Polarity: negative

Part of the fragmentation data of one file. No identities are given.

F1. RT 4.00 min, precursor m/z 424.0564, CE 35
253.0464 ... 47%; 254.8561 ... 36%; 260.8731 ... 54%;
271.0569 ... 29%; 312.8308 ... 15%; 326.0878 ... 100%;
336.0160 ... 25%; 336.9175 ... 16%; 337.9100 ... 54%;
355.8965 ... 13%; 380.0289 ... 13%; 405.1413 ... 14%;
406.1239 ... 14%; 406.8905 ... 19%

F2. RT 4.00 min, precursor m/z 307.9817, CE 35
96.9686 ... 2%; 188.0196 ... 100%; 189.0234 ... 5%;
228.0877 ... 2%

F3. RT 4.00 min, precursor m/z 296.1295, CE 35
164.0734 ... 100%; 165.0771 ... 4%; 249.8707 ... 1%;
250.8702 ... 4%

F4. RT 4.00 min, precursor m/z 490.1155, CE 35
338.0508 ... 7%; 368.8223 ... 2%; 370.8217 ... 6%;
389.8034 ... 6%; 390.8113 ... 24%; 390.8163 ... 4%;
391.0192 ... 3%; 391.8081 ... 40%; 392.0216 ... 6%;
392.8104 ... 100%; 392.8154 ... 19%; 409.7766 ... 3%;
409.8770 ... 6%; 410.7742 ... 3%

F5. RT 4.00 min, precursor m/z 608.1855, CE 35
326.0878 ... 100%; 327.0910 ... 10%; 444.0828 ... 11%;
446.0256 ... 4%; 488.1411 ... 3%; 507.1037 ... 3%;
509.7193 ... 21%; 509.9922 ... 7%; 510.7217 ... 27%;
510.9346 ... 3%; 511.1171 ... 5%; 561.9241 ... 2%;
561.9825 ... 3%; 590.1415 ... 2%

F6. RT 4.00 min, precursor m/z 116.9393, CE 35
59.0186 ... 19%; 71.0561 ... 100%; 73.0356 ... 52%;
74.0309 ... 11%; 87.0526 ... 70%; 98.0329 ... 4%;
99.0173 ... 11%; 99.0534 ... 4%

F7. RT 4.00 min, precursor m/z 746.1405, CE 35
269.0596 ... 4%; 378.1031 ... 1%; 418.9823 ... 7%;
420.7194 ... 1%; 476.0711 ... 21%; 478.7894 ... 5%;
569.8302 ... 2%; 645.6328 ... 2%; 647.6298 ... 17%;
648.1706 ... 100%; 648.6404 ... 8%; 649.1735 ... 17%

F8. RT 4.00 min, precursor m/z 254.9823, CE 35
71.0127 ... 2%; 83.0124 ... 1%; 85.0280 ... 2%;
96.9596 ... 2%; 99.0101 ... 3%; 111.0068 ... 5%;
112.9868 ... 3%; 115.0014 ... 2%; 129.0166 ... 4%;
145.0110 ... 1%; 173.0146 ... 2%; 175.0303 ... 100%;
176.0238 ... 3%; 219.8397 ... 3%

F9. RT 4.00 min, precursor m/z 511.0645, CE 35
161.9863 ... 100%; 325.9032 ... 4%; 348.0696 ... 30%;
349.0731 ... 5%; 359.9006 ... 3%; 389.7698 ... 4%;
390.0973 ... 5%; 390.7708 ... 12%; 390.9852 ... 23%;
391.7659 ... 10%; 412.7595 ... 11%; 430.7631 ... 4%;
465.9963 ... 3%; 467.0511 ... 4%

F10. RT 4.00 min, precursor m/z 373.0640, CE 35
113.0236 ... 1%; 162.9247 ... 1%; 220.9304 ... 21%;
240.9218 ... 4%; 258.9322 ... 3%; 282.8792 ... 1%;
283.0679 ... 100%; 284.0716 ... 7%; 304.9133 ... 4%;
318.8969 ... 7%

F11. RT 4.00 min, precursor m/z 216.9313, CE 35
96.8956 ... 100%

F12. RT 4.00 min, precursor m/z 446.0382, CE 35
271.0144 ... 28%; 309.9080 ... 10%; 313.0249 ... 10%;
326.0876 ... 100%; 327.0904 ... 12%; 345.8050 ... 14%;
347.7650 ... 13%; 347.8010 ... 43%; 357.8745 ... 19%;
358.8707 ... 13%; 377.7959 ... 14%; 387.0251 ... 18%;
415.0875 ... 18%; 417.7361 ... 9%
